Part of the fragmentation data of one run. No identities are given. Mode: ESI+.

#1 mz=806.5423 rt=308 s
184.0725; 606
339.2895; 41
390.2785; 105
399.2539; 62
464.3153; 40
599.5054; 999
621.5510; 40
623.5094; 170
647.5090; 211
665.5160; 469
745.4914; 34
747.4969; 119
770.5111; 34
788.5377; 684
804.0190; 58

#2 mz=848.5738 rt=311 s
184.0726; 42
614.1873; 20
623.5065; 999
761.4385; 26
789.5107; 24
790.5477; 20
808.5128; 578
848.5825; 509

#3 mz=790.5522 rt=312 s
184.0726; 204
337.2749; 293
339.2907; 329
341.3062; 22
575.5093; 44
590.4604; 31
608.4673; 400
611.5069; 21
649.5219; 274
752.5241; 997
755.5302; 44
772.5392; 27
773.5370; 96
790.5453; 999

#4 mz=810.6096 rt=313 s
184.0726; 103
337.2757; 72
339.2912; 80
557.1658; 35
608.4692; 51
616.1783; 999
623.5060; 50
624.5070; 77
625.5129; 427
649.5220; 129
752.5271; 228
755.5292; 21
773.5405; 31
790.5450; 419
810.5978; 450

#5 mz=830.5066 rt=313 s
184.0736; 68
207.9973; 52
441.9854; 32
557.1680; 54
616.1791; 999
618.0067; 110
623.5027; 74
624.5098; 59
625.5148; 355
645.4890; 73
649.5287; 30
671.5157; 27
752.5220; 60
790.5400; 103
810.2064; 806
810.5701; 703
812.0303; 45
830.4994; 893

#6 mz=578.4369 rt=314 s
59.0628; 367
211.2067; 20
369.3528; 113
520.3738; 18
549.4885; 590
549.5464; 15
578.4370; 999

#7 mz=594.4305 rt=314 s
59.0633; 64
369.3481; 49
549.4915; 405
578.4384; 999
594.4335; 115

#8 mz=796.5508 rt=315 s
184.0726; 173
613.4849; 12
617.5139; 185
624.5098; 32
655.4962; 12
701.5593; 71
737.4794; 13
758.5619; 509
796.5500; 999

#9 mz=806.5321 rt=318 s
184.0726; 314
207.9975; 28
313.2746; 50
599.5064; 634
621.4883; 38
623.5065; 207
647.5015; 44
665.5178; 270
719.4684; 22
724.5472; 32
747.4790; 39
748.5537; 38
766.5409; 26
784.5446; 999
788.5397; 88

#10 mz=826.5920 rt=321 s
184.0729; 197
641.5142; 306
764.5202; 24
778.5435; 130
782.5579; 999
808.5853; 263
826.5908; 857

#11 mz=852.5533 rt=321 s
184.0724; 200
575.5048; 98
616.1828; 28
632.1711; 20
641.5148; 81
778.5399; 42
782.5575; 281
792.4883; 21
808.5871; 239
826.2039; 23
826.4943; 51
826.5914; 741
834.6048; 39
852.5548; 999

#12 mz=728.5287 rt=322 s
149.0211; 39
184.0723; 423
195.0349; 43
253.0879; 21
289.1787; 17
307.1888; 19
339.2862; 22
340.2955; 21
340.3557; 710
371.0499; 14
405.3827; 16
447.3469; 56
447.3807; 34
599.5035; 34
728.5257; 999

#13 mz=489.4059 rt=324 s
59.0627; 465
167.0688; 13
240.2356; 11
268.2669; 11
282.2844; 9
296.2919; 18
331.3349; 45
349.3477; 73
366.3241; 11
366.3753; 415
431.3505; 47
489.4069; 999

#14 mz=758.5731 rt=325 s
184.0730; 281
277.2152; 19
575.5061; 33
617.5147; 223
701.5628; 25
704.5264; 686
758.5648; 999

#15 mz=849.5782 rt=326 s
184.0730; 111
575.5032; 23
601.5217; 156
617.5211; 117
649.5202; 220
650.5280; 21
704.5221; 93
758.5663; 503
762.4451; 21
772.5398; 23
790.4604; 25
790.5424; 999
791.5428; 24
832.5662; 23
849.5885; 298

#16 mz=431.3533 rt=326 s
137.0950; 63
149.0951; 133
163.1098; 198
165.0899; 999
166.0935; 317
167.0686; 196
167.0951; 138
175.1105; 73
177.0899; 190
191.1057; 175
195.0343; 325
203.1059; 65
205.1211; 163
219.1385; 82
237.0826; 514
401.3411; 73
403.3511; 74
429.3739; 859

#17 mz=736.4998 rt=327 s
184.0727; 50
311.2578; 33
431.3842; 83
433.3665; 38
469.3659; 999
595.4728; 278
622.4874; 51
736.4972; 280

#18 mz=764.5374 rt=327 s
184.0721; 37
383.2569; 20
401.2668; 34
469.3665; 200
575.5039; 999
595.4763; 177
623.5043; 120
706.5275; 35
736.4964; 283
746.5081; 36
747.5189; 93
764.5273; 825

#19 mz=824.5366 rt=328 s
184.0724; 426
185.0762; 48
625.5241; 39
639.5311; 89
764.5282; 34
766.5418; 176
805.5638; 999

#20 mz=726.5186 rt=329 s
184.0731; 123
528.4758; 182
652.4736; 188
689.5616; 999
711.5444; 589
726.5099; 148

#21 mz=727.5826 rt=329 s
184.0732; 368
528.4665; 72
528.4824; 61
543.4345; 26
652.4756; 193
667.4317; 41
668.4402; 32
689.5616; 999
711.5436; 530
727.5781; 476

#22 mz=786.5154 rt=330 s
184.0732; 186
601.5223; 325
645.4908; 718
727.5820; 21
778.5424; 999
786.5158; 966

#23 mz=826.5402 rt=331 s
184.0733; 56
619.4713; 10
621.4894; 8
626.5229; 11
627.5305; 10
632.1728; 8
643.4729; 121
645.4877; 6
743.4651; 10
758.5637; 23
767.4681; 121
768.5545; 11
786.5155; 7
802.5411; 65
808.5892; 127
816.5575; 136
826.5443; 999

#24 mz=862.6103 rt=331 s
184.0731; 127
643.4720; 61
767.4648; 52
804.5593; 999
808.5846; 47
826.5435; 354
862.6109; 282

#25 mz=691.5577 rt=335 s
184.0728; 318
185.0762; 78
186.0779; 31
215.0883; 131
268.9786; 31
277.1046; 39
327.2904; 110
330.9971; 27
441.9889; 183
463.0765; 27
541.1177; 440
613.5213; 999
613.5724; 36
618.0095; 138
636.0176; 64
636.1924; 173
636.4001; 33
691.5637; 592

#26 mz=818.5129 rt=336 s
184.0729; 60
339.2910; 37
340.2928; 34
385.2750; 61
593.4588; 191
717.4525; 162
730.5386; 26
759.4398; 26
760.5835; 23
766.5421; 86
776.5255; 999

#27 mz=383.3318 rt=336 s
149.0938; 51
149.1307; 48
157.1005; 18
159.1147; 48
171.1132; 32
173.1352; 20
175.1121; 18
177.1275; 107
189.1578; 26
229.1617; 23
265.2518; 35
274.9794; 35
287.2799; 31
299.2709; 20
339.2901; 807
339.3417; 22
365.3218; 65
383.3328; 999

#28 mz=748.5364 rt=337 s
184.0719; 154
551.5018; 72
575.5161; 22
595.4734; 168
701.5492; 21
719.5727; 999
736.5034; 147
736.5532; 95
748.5416; 244

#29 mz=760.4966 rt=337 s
184.0727; 76
547.4710; 39
569.4559; 152
693.4497; 192
719.5723; 79
748.5422; 26
752.5223; 999
760.4993; 80

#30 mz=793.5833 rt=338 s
184.0729; 999
185.0759; 99
339.2908; 252
340.2911; 93
385.2747; 80
386.2787; 36
603.5317; 25
621.4924; 364
651.5352; 47
652.5413; 23
734.4216; 23
752.5222; 48
760.5872; 25
762.5115; 345
775.5458; 30
775.5676; 28
776.5479; 61
791.0565; 29

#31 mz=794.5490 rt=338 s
184.0727; 316
185.0759; 54
310.2762; 38
339.2931; 58
340.2948; 50
385.2749; 29
386.2802; 19
387.2895; 206
609.5289; 64
621.4903; 80
652.5316; 23
734.4318; 19
762.5079; 69
775.5432; 23
776.5548; 28
777.5636; 23
792.5541; 777
794.5529; 999

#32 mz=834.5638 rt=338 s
184.0731; 627
804.5568; 999
834.5668; 182

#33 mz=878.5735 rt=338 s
184.0724; 180
476.3152; 12
565.2263; 11
601.5186; 22
623.5021; 15
624.2997; 13
649.5154; 26
752.5118; 15
764.5210; 11
792.5571; 123
804.5527; 425
818.5160; 11
832.5810; 39
834.5682; 163
834.6303; 19
850.5983; 237
860.6090; 11
878.5653; 999

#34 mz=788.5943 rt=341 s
184.0735; 220
603.5301; 35
647.5060; 310
730.5428; 999
768.5589; 408

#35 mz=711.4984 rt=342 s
149.0972; 85
165.0872; 40
177.0918; 321
191.1435; 84
233.1550; 78
289.2227; 93
303.2420; 43
317.2833; 50
331.2707; 61
333.2746; 52
345.2752; 69
359.2935; 47
373.3174; 157
419.3511; 276
429.3760; 946
489.3418; 71
489.3983; 999
711.4991; 80

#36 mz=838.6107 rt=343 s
184.0741; 191
653.5467; 22
780.5579; 999
830.5757; 119
838.6108; 183

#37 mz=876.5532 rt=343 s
184.0738; 212
577.5233; 56
854.5736; 999
876.5532; 122

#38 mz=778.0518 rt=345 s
184.0738; 424
185.0773; 48
285.2453; 28
547.4744; 999
571.4747; 667
573.4907; 49
595.4783; 119
602.5270; 29
627.5341; 267
636.5046; 31
688.4908; 535
712.4928; 482
718.5459; 37
719.4738; 159
719.5428; 597
756.5658; 199
757.5610; 232
758.5737; 48

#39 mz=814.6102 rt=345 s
184.0737; 128
756.5569; 999
814.6089; 193

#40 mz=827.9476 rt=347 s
184.0739; 225
716.2620; 20
718.5406; 999
754.5538; 30
769.5543; 27

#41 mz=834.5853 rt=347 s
184.0735; 242
185.0763; 68
186.0776; 71
649.5351; 15
718.5428; 685
754.5412; 32
769.5606; 26
780.5689; 16
807.5689; 18
809.5928; 33
827.5312; 15
827.6025; 334
827.7088; 21
834.5854; 999

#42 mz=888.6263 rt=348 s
184.0736; 100
341.3077; 27
342.3097; 20
627.5397; 56
628.5414; 391
651.5385; 202
669.4897; 33
793.4783; 26
830.5743; 999
852.5570; 142
888.6237; 247

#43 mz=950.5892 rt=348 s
184.0732; 186
627.5429; 21
628.5408; 118
651.5342; 321
756.5576; 999
830.5734; 433
852.5600; 22
888.5808; 21
888.6249; 49
911.5698; 60
928.5427; 59
950.5889; 278

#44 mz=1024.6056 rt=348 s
184.0731; 166
628.5391; 53
651.5377; 133
756.5563; 999
830.5757; 656
888.6224; 25
928.5358; 34
928.5823; 20
950.5886; 182
1024.6035; 114

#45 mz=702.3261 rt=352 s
149.0957; 32
165.0933; 21
177.0916; 91
184.0717; 34
191.1095; 32
191.1420; 43
233.1557; 25
241.1985; 31
245.1879; 21
255.2145; 26
261.1870; 21
261.2325; 21
367.3407; 137
385.3489; 999
429.3735; 252
429.4065; 27
489.3938; 210

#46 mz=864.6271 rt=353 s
184.0745; 136
603.5398; 50
604.5425; 38
647.5073; 601
806.5746; 999
864.6279; 138

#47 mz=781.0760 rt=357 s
184.0741; 819
653.5568; 63
745.5656; 62
746.5645; 999
778.0864; 23
779.5451; 32

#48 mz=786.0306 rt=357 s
184.0744; 999
185.0778; 317
186.0790; 237
746.5626; 259
780.5599; 952
781.5656; 40
783.1052; 52

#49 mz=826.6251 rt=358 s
184.0745; 217
341.3081; 111
599.5068; 49
627.5381; 989
768.5596; 999
812.5469; 439

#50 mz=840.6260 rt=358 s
184.0746; 173
655.5602; 72
768.5577; 20
780.0975; 22
782.5720; 999
840.6208; 236

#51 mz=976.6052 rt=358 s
184.0745; 142
782.5744; 999
976.6053; 170

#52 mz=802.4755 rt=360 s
184.0739; 200
729.5945; 97
744.5581; 999

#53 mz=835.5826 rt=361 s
184.0739; 395
185.0764; 50
186.0785; 29
832.5897; 999

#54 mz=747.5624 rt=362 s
184.0730; 384
386.2794; 25
599.5061; 47
603.5176; 32
744.5585; 999
747.5546; 214

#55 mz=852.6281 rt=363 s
184.0736; 69
653.5533; 999
780.5549; 24
794.5737; 594
838.5652; 405
852.6205; 85

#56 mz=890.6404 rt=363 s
184.0734; 167
630.5555; 85
806.5760; 999
832.5903; 157
864.6268; 90
890.6480; 30

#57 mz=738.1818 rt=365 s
184.0732; 68
299.2601; 30
585.4899; 394
597.4786; 25
597.5020; 21
705.5923; 999
726.4851; 58
726.5150; 175

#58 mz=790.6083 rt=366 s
184.0736; 45
649.5213; 999
732.5580; 211
776.5579; 34

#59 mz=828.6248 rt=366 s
146.9813; 29
184.0740; 76
623.5049; 101
645.4886; 836
649.5223; 999
732.5576; 116
769.4825; 864
770.5740; 132
790.5435; 301
825.9363; 31

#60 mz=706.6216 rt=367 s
184.0737; 999
185.0769; 123
561.4882; 133
629.5524; 245
649.5214; 152
684.5782; 23
702.5212; 82

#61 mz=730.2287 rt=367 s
184.0738; 592
185.0775; 56
561.4854; 21
629.5553; 48
649.5292; 32
705.5872; 21
706.5946; 999

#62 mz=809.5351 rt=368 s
184.0742; 999
185.0768; 209
186.0784; 93
806.5753; 76
807.0259; 59

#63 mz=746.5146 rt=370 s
184.0733; 450
362.2459; 54
364.2630; 42
383.2590; 92
385.2741; 127
605.4963; 51
699.5810; 24
717.5897; 999
746.5144; 644

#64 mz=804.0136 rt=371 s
184.0739; 124
325.2765; 22
611.5072; 428
717.5872; 21
746.5165; 40
746.5762; 24
752.5541; 999

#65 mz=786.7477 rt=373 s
184.0728; 999
185.0761; 416
186.0775; 412
187.0811; 76
784.0959; 33

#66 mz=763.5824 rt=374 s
184.0732; 183
185.0749; 110
186.0768; 132
187.0787; 46
188.0805; 11
578.5238; 11
623.5000; 14
756.5332; 7
756.5643; 13
761.1881; 14
763.5853; 999

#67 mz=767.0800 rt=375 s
184.0725; 114
185.0762; 23
186.0764; 24
623.5070; 81
624.5082; 105
625.5126; 999
626.5198; 58
758.5759; 186
762.5856; 78
763.5871; 564

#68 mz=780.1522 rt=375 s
184.0729; 45
385.2746; 334
388.2613; 159
508.2880; 21
597.4875; 27
631.5091; 114
754.5248; 20
758.5779; 28
759.5817; 33
772.5311; 999

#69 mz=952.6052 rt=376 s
184.0728; 139
758.5722; 999
772.5289; 88
780.5569; 65
952.6016; 250

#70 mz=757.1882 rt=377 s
184.0732; 999
184.1072; 20
185.0743; 71
627.5462; 37

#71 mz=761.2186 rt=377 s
86.0968; 21
184.0729; 999
185.0759; 289
186.0770; 140
758.1730; 30

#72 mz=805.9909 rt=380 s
184.0730; 999
502.3311; 23
504.3492; 26
522.3589; 32
747.5751; 59
784.5888; 391
785.5984; 24

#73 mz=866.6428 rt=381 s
184.0727; 178
808.5889; 999
858.6054; 421
866.6378; 172

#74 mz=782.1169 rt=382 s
184.0736; 999
185.0765; 27
359.2589; 54
361.2753; 112
388.2637; 64
390.2787; 33
575.5042; 55
607.5115; 75
747.5768; 30
748.5667; 778
780.0990; 34

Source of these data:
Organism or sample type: Rattus norvegicus
Preparation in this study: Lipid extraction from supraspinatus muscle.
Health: rotator cuff tear
Time: 30 days after surgery
Setting: right shoulder
Material: supraspinatus muscle
Data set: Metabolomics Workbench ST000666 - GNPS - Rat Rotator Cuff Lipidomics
